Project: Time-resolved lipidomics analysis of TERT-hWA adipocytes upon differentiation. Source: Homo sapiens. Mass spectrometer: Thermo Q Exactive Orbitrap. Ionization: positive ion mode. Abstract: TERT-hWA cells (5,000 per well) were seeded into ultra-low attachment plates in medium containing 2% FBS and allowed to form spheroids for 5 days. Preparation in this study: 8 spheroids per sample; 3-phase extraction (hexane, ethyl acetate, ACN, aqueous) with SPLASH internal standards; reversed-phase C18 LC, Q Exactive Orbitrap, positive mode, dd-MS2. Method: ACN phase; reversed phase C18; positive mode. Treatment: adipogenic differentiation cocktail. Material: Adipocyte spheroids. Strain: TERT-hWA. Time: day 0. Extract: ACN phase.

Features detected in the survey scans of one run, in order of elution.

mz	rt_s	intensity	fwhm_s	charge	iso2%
362.2270	1644	6.5e4	159	-	-
360.2017	1644	6.1e4	45	-	-
319.2845	1644	6.0e4	42	-	-
391.3111	1644	5.8e4	298	-	-
334.8373	1644	5.8e4	98	-	-
384.3473	1644	4.5e4	45	-	-
336.2020	1647	1.2e5	658	-	-
293.1962	1647	1.0e5	831	-	-
303.2897	1647	9.0e4	786	-	-
252.0507	1647	8.0e4	277	-	-
264.9101	1647	7.6e4	185	-	-
357.9193	1647	7.3e4	325	-	-
594.6024	1647	6.5e4	100	-	-
276.2618	1647	6.3e4	16	-	-
402.3581	1647	5.9e4	82	-	-
350.2177	1647	5.5e4	24	-	-
344.2068	1647	5.2e4	32	-	-
470.2464	1649	9.8e4	669	-	-
271.2271	1649	7.8e4	754	-	-
400.8847	1649	6.7e4	201	-	-
493.4450	1649	6.3e4	98	-	-
273.1390	1649	5.5e4	61	-	-
372.0663	1649	4.7e4	21	-	-
270.2795	1652	1.2e5	879	-	-
422.2904	1652	1.1e5	759	-	-
267.2320	1652	8.2e4	722	-	-
326.2543	1652	6.7e4	436	-	-
327.3819	1652	5.7e4	66	-	-
291.1568	1652	5.5e4	16	-	-
257.0998	1655	7.9e4	836	-	-
290.9525	1655	6.4e4	37	-	-
364.2570	1655	5.1e4	26	-	-
281.8429	1655	4.9e4	24	-	-
339.2888	1655	4.8e4	21	-	-
257.1902	1657	1.3e5	542	-	-
295.1156	1657	1.2e5	786	-	-
284.2667	1657	1.1e5	983	-	-
300.2170	1657	6.6e4	116	-	-
405.2638	1657	6.3e4	116	-	-
304.2123	1657	6.2e4	71	-	-
371.1014	1657	6.0e4	42	-	-
408.3324	1657	5.9e4	40	-	-
391.2638	1657	5.4e4	53	-	-
313.2739	1660	1.2e5	698	-	-
480.1585	1660	7.9e4	545	-	-
407.2795	1660	7.6e4	526	-	-
306.2426	1660	7.0e4	95	-	-
339.1783	1660	6.5e4	42	-	-
460.3063	1660	6.1e4	87	-	-
334.3318	1660	5.9e4	45	-	-
281.2477	1663	1.5e5	943	-	-
251.1635	1663	1.1e5	757	-	-
316.1754	1663	8.4e4	696	-	-
309.2838	1663	6.2e4	87	-	-
279.1943	1663	5.7e4	159	-	-
292.1757	1663	5.3e4	18	-	-
833.2418	1663	4.9e4	48	-	-
274.1651	1665	1.5e5	701	-	-
285.2427	1665	7.8e4	757	-	-
646.4600	1665	7.3e4	167	-	-
341.0938	1665	7.1e4	201	-	-
659.5139	1665	6.5e4	24	-	-
334.2951	1665	6.4e4	132	-	-
495.8344	1665	6.4e4	63	-	-
281.2109	1665	5.9e4	79	-	-
450.3583	1668	1.7e5	460	1	-
252.9975	1668	1.6e5	629	-	-
300.2021	1668	1.6e5	1117	-	-
288.1808	1668	1.2e5	847	-	-
295.2269	1668	1.1e5	579	-	-
310.2005	1668	8.2e4	429	-	-
562.5206	1668	8.0e4	217	-	-
688.5217	1668	6.8e4	24	-	-
386.9190	1668	6.7e4	185	-	-
300.1810	1668	6.3e4	222	-	-
269.0745	1668	5.8e4	21	-	-
257.2114	1668	5.3e4	87	-	-
322.2957	1668	5.2e4	21	-	-
323.1826	1668	5.1e4	21	-	-
378.2127	1671	1.5e5	619	-	-
380.2284	1671	7.6e4	428	-	-
285.1692	1671	7.4e4	794	-	-
301.9883	1671	6.1e4	34	-	-
280.1756	1671	5.4e4	116	-	-
347.8904	1673	1.0e5	217	-	-
320.8716	1673	9.6e4	264	-	-
672.5262	1673	6.1e4	61	-	-
555.4659	1673	5.6e4	18	-	-
492.4419	1676	1.6e5	354	-	-
366.2642	1676	1.2e5	545	-	-
462.1471	1676	8.6e4	169	-	-
344.0351	1676	6.4e4	42	-	-
389.1123	1676	6.2e4	45	-	-
305.1720	1676	5.8e4	42	-	-
360.2377	1676	4.8e4	19	-	-
380.2798	1678	1.5e5	555	-	-
392.2288	1678	8.4e4	359	-	-
377.2690	1678	7.4e4	402	-	-
332.8971	1678	7.1e4	235	-	-
284.2222	1678	5.6e4	26	-	-
357.2037	1678	4.9e4	26	-	-
321.2406	1681	8.9e4	523	-	-
353.2302	1681	6.4e4	66	-	-
335.2214	1684	1.5e5	706	-	-
338.3419	1684	5.2e4	16	-	-
520.4374	1684	5.0e4	40	-	-
332.2067	1686	1.3e5	688	-	-
326.2689	1686	1.0e5	650	-	-
256.1626	1686	6.2e4	50	-	-
284.3314	1686	5.8e4	18	-	-
332.8400	1689	5.7e4	98	-	-
330.1913	1689	5.6e4	79	-	-
628.1938	1689	5.3e4	103	-	-
289.1777	1692	5.8e4	254	-	-
301.9007	1694	1.1e5	767	-	-
265.1049	1694	7.0e4	439	-	-
283.1754	1694	6.9e4	693	-	-
355.1734	1694	6.8e4	111	-	-
286.1652	1694	6.0e4	74	-	-
256.1549	1694	4.4e4	13	-	-
563.3707	1697	7.6e4	555	-	-
336.2383	1697	5.8e4	77	-	-
278.1601	1697	5.5e4	18	-	-
352.3062	1700	1.3e5	1132	-	-
524.8345	1700	6.6e4	122	-	-
387.1361	1700	6.0e4	143	-	-
659.5139	1700	5.0e4	21	-	-
362.2167	1702	1.4e5	696	-	-
328.2484	1702	6.4e4	815	-	-
360.2015	1702	5.1e4	74	-	-
281.1652	1705	1.4e5	553	-	-
310.2005	1705	7.1e4	217	-	-
601.4719	1708	5.9e4	161	-	-
323.1823	1708	5.6e4	21	-	-
292.1758	1708	4.8e4	29	-	-
289.9318	1710	1.3e5	288	-	-
554.1767	1710	1.2e5	712	-	-
343.1732	1710	1.0e5	730	-	-
420.2600	1710	7.8e4	717	-	-
316.2121	1710	6.8e4	574	-	-
389.1124	1710	5.9e4	37	-	-
268.1992	1710	5.7e4	42	-	-
395.3565	1713	1.4e5	788	-	-
256.2638	1713	1.2e5	956	-	-
400.8280	1713	7.4e4	876	-	-
563.8223	1713	5.9e4	29	-	-
367.2103	1713	5.4e4	95	-	-
300.2538	1713	5.3e4	53	-	-
448.3509	1716	8.0e4	651	-	-
498.4007	1716	5.9e4	13	-	-
307.3042	1716	5.7e4	66	-	-
359.2051	1716	4.4e4	21	-	-
418.2440	1718	5.1e4	16	-	-
320.2071	1721	9.4e4	757	-	-
290.9526	1721	6.6e4	32	-	-
279.2321	1723	1.6e5	914	-	-
332.9994	1723	1.2e5	629	-	-
297.1689	1723	9.2e4	685	-	-
349.2372	1723	7.1e4	275	-	-
585.4498	1723	6.3e4	193	-	-
346.0321	1723	5.7e4	42	-	-
253.1207	1723	5.4e4	34	-	-
688.5214	1723	5.1e4	24	-	-
427.8471	1726	9.4e4	547	-	-
402.8248	1726	7.9e4	866	-	-
286.2016	1726	7.8e4	994	-	-
670.8379	1726	4.9e4	40	-	-
255.1958	1729	1.3e5	956	-	-
372.0663	1729	4.9e4	26	-	-
439.3830	1731	1.7e5	1050	-	-
409.3726	1731	9.6e4	783	-	-
364.2335	1731	9.4e4	600	-	-
288.2172	1731	7.7e4	1422	-	-
256.1624	1731	5.3e4	32	-	-
287.1475	1731	5.2e4	34	-	-
300.2169	1734	6.2e4	74	-	-
493.8943	1734	5.2e4	11	-	-
350.2179	1734	5.0e4	63	-	-
365.1936	1734	4.7e4	32	-	-
260.1860	1737	1.6e5	749	-	-
268.1992	1737	5.0e4	18	-	-
307.1892	1737	4.9e4	32	-	-
584.4740	1739	1.6e5	802	-	-
325.1994	1739	9.3e4	778	-	-
267.2686	1739	6.5e4	373	-	-
338.2691	1742	1.4e5	534	-	-
311.1844	1742	9.2e4	754	-	-
462.1471	1742	8.7e4	169	-	-
541.4511	1742	8.4e4	754	-	-
311.2206	1742	7.8e4	981	-	-
281.2110	1742	7.2e4	79	-	-
493.4452	1742	5.8e4	61	-	-
284.2223	1742	5.7e4	18	-	-
283.1523	1745	1.4e5	775	-	-
374.0635	1745	5.9e4	100	-	-
536.8035	1745	5.5e4	50	-	-
297.2054	1745	5.4e4	19	-	-
334.8375	1745	5.2e4	26	-	-
315.1499	1747	8.6e4	595	-	-
293.1363	1747	8.4e4	765	-	-
310.2230	1747	7.9e4	895	-	-
344.0350	1750	6.5e4	90	-	-
285.2062	1750	5.3e4	48	-	-
324.2749	1752	1.4e5	619	-	-
470.8124	1752	6.8e4	428	-	-
628.1940	1752	6.1e4	63	-	-
478.9273	1752	5.7e4	32	-	-
306.2641	1752	5.4e4	32	-	-
284.3314	1752	5.0e4	32	-	-
278.1601	1752	5.0e4	42	-	-
483.4094	1755	1.6e5	1135	-	-
304.1758	1755	1.3e5	635	-	-
453.3985	1755	1.0e5	751	-	-
465.3777	1755	8.7e4	813	-	-
658.5109	1758	1.4e5	943	-	-
338.2322	1758	9.9e4	468	-	-
280.1756	1758	5.8e4	42	-	-
367.2103	1758	5.7e4	34	-	-
353.2300	1758	5.1e4	29	-	-
429.2616	1760	1.3e5	956	-	-
274.8817	1760	1.2e5	719	-	-
341.0939	1760	8.0e4	233	-	-
268.1991	1760	6.0e4	129	-	-
751.5629	1760	5.5e4	45	-	-
371.8850	1760	5.3e4	26	-	-
371.1013	1760	4.9e4	34	-	-
389.1124	1760	4.9e4	13	-	-
287.9618	1763	1.1e5	373	-	-
297.2791	1763	7.5e4	378	-	-
463.1315	1763	6.3e4	299	-	-
286.1653	1763	5.7e4	145	-	-
833.2421	1763	4.7e4	26	-	-
555.1773	1766	6.2e4	148	-	-
290.9525	1766	6.0e4	82	-	-
269.1749	1768	1.3e5	783	-	-
291.1940	1768	4.6e4	21	-	-
367.1732	1771	9.1e4	666	-	-
298.2459	1771	7.3e4	767	-	-
402.3582	1771	6.5e4	34	-	-
684.8038	1771	5.8e4	56	-	-
588.5530	1771	5.0e4	21	-	-
433.3317	1774	1.2e5	558	-	-
268.1757	1774	8.9e4	879	-	-
285.2062	1774	6.0e4	21	-	-
328.2485	1774	5.8e4	137	-	-
688.5217	1774	5.3e4	50	-	-
265.1801	1776	1.2e5	621	-	-
468.8155	1776	7.0e4	712	-	-
289.1776	1776	6.9e4	204	-	-
538.1641	1779	7.6e4	431	-	-
425.9069	1779	7.2e4	354	-	-
309.2839	1779	6.9e4	58	-	-
352.2339	1779	6.5e4	114	-	-
300.2168	1779	6.1e4	69	-	-
319.2845	1779	6.1e4	193	-	-
306.2427	1779	6.0e4	63	-	-
464.2935	1782	7.4e4	635	-	-
253.1205	1782	6.2e4	32	-	-
286.2744	1782	5.1e4	21	-	-
290.2772	1782	4.5e4	24	-	-
257.1749	1784	7.8e4	333	-	-
374.3269	1784	7.3e4	275	-	-
387.1360	1784	6.9e4	66	-	-
442.2149	1784	5.8e4	32	-	-
315.2533	1787	1.5e5	627	-	-
302.1965	1787	1.2e5	1309	-	-
469.3936	1787	9.7e4	900	-	-
441.2105	1787	6.9e4	182	-	-
468.8725	1787	5.7e4	103	-	-
560.4236	1787	5.2e4	32	-	-
736.5433	1787	5.1e4	24	-	-
285.9648	1789	1.1e5	423	-	-
381.1890	1789	1.0e5	709	-	-
276.1809	1789	9.0e4	447	-	-
276.1446	1789	6.9e4	312	-	-
365.1576	1789	4.8e4	29	-	-
297.1313	1792	1.1e5	526	-	-
327.1785	1792	1.1e5	826	-	-
456.2303	1792	7.0e4	264	-	-
300.1138	1792	5.7e4	26	-	-
300.2537	1792	5.5e4	45	-	-
498.4006	1795	6.4e4	129	-	-
334.2953	1795	6.0e4	24	-	-
367.2102	1795	5.9e4	21	-	-
568.3252	1795	5.5e4	40	-	-
311.2947	1797	5.6e4	47	-	-
284.3313	1797	4.6e4	21	-	-
262.1653	1800	1.2e5	1026	-	-
320.2435	1800	8.3e4	590	-	-
330.2640	1800	6.5e4	277	-	-
536.8034	1800	5.9e4	29	-	-
538.8004	1800	5.6e4	50	-	-
410.9404	1800	5.2e4	24	-	-
278.1317	1803	8.7e4	733	-	-
399.2499	1803	6.8e4	997	-	-
369.2972	1803	5.0e4	29	-	-
400.2335	1805	9.9e4	693	-	-
513.4198	1805	9.7e4	797	-	-
416.3742	1805	7.4e4	124	-	-
303.9852	1805	7.2e4	304	-	-
751.5628	1805	5.3e4	42	-	-
606.7876	1805	4.9e4	18	-	-
307.3041	1805	4.8e4	16	-	-
317.3054	1808	9.5e4	658	-	-
253.2164	1808	9.0e4	730	-	-
362.2273	1808	6.7e4	53	-	-
646.4597	1808	6.7e4	58	-	-
439.8724	1808	6.1e4	26	-	-
284.2222	1808	5.4e4	26	-	-
285.2061	1808	5.0e4	18	-	-
281.0998	1811	5.2e4	13	-	-
750.5593	1813	1.1e5	455	-	-
281.1364	1813	1.0e5	762	-	-
555.4663	1813	7.4e4	254	-	-
531.4777	1813	6.1e4	63	-	-
896.7988	1813	4.5e4	13	-	-
314.1963	1816	1.4e5	818	-	-
271.1533	1816	1.0e5	796	-	-
283.1903	1816	9.0e4	666	-	-
279.1942	1816	6.0e4	63	-	-
258.2068	1816	6.0e4	63	-	-
493.8944	1816	5.6e4	32	-	-
429.3194	1816	5.0e4	21	-	-
402.3582	1816	4.8e4	24	-	-
555.1774	1818	5.9e4	82	-	-
344.8661	1824	1.3e5	1143	-	-
265.1421	1824	9.6e4	738	-	-
276.8787	1824	8.3e4	722	-	-
344.0350	1824	6.4e4	53	-	-
347.8903	1824	5.4e4	18	-	-
296.2073	1824	4.8e4	34	-	-
585.4499	1826	6.4e4	40	-	-
290.2774	1826	5.4e4	29	-	-
323.1824	1826	5.4e4	24	-	-
334.1863	1829	1.7e5	632	-	-
309.2275	1829	1.3e5	791	-	-
385.2354	1829	1.1e5	975	-	-
317.1361	1829	9.7e4	645	-	-
255.1211	1829	9.2e4	674	-	-
399.2002	1829	7.6e4	714	-	-
348.2021	1829	6.6e4	121	-	-
428.1993	1832	1.6e5	706	-	-
273.1390	1832	5.2e4	66	-	-
538.8004	1834	5.8e4	34	-	-
387.1361	1834	5.8e4	26	-	-
659.5141	1834	5.8e4	29	-	-
360.2378	1834	5.6e4	34	-	-
323.1469	1837	1.2e5	847	-	-
336.2384	1837	5.9e4	40	-	-
276.2174	1840	7.4e4	476	-	-
628.1939	1840	6.4e4	45	-	-
307.1520	1840	6.2e4	124	-	-
386.9190	1840	5.2e4	34	-	-
311.2946	1840	4.8e4	21	-	-
626.2123	1842	7.7e4	124	-	-
305.1721	1842	6.3e4	71	-	-
322.2956	1842	6.1e4	66	-	-
478.9273	1842	5.8e4	45	-	-
359.2056	1842	4.9e4	26	-	-
274.1886	1845	8.4e4	616	-	-
495.8344	1845	7.2e4	254	-	-
439.8724	1845	6.0e4	108	-	-
560.5216	1845	5.9e4	55	-	-
325.1627	1848	1.3e5	669	-	-
288.2172	1848	6.9e4	177	-	-
524.8347	1848	5.3e4	16	-	-
278.1602	1848	4.9e4	21	-	-
388.8596	1848	4.8e4	24	-	-
277.2154	1848	4.6e4	40	-	-
466.8755	1850	1.6e5	431	-	-
279.1802	1850	7.2e4	555	-	-
601.4720	1850	6.0e4	119	-	-
353.2304	1850	5.7e4	37	-	-
585.4769	1850	5.7e4	45	-	-
339.1418	1853	1.5e5	704	-	-
309.2838	1853	7.0e4	87	-	-
493.8944	1853	6.2e4	45	-	-
264.9101	1855	6.3e4	119	-	-
545.8941	1855	4.9e4	11	-	-
400.2974	1858	7.6e4	404	-	-
369.2976	1858	6.5e4	71	-	-
385.1544	1861	1.1e5	278	-	-
305.2454	1861	6.8e4	219	-	-
311.2947	1861	6.5e4	50	-	-
304.2123	1861	5.6e4	32	-	-
369.8881	1863	1.6e5	860	-	-
400.8847	1863	6.5e4	45	-	-
257.2114	1863	6.1e4	66	-	-
341.2672	1863	5.4e4	24	-	-
341.1575	1866	1.6e5	637	-	-
534.8633	1866	1.3e5	407	-	-
394.3014	1866	1.0e5	293	-	-
288.2254	1866	8.5e4	672	-	-
670.8381	1866	8.1e4	211	-	-
536.8035	1866	6.4e4	50	-	-
613.1839	1866	6.3e4	119	-	-
332.8973	1866	6.0e4	48	-	-
278.2693	1869	7.8e4	1093	-	-
319.2845	1869	5.9e4	82	-	-
273.1391	1869	5.2e4	29	-	-
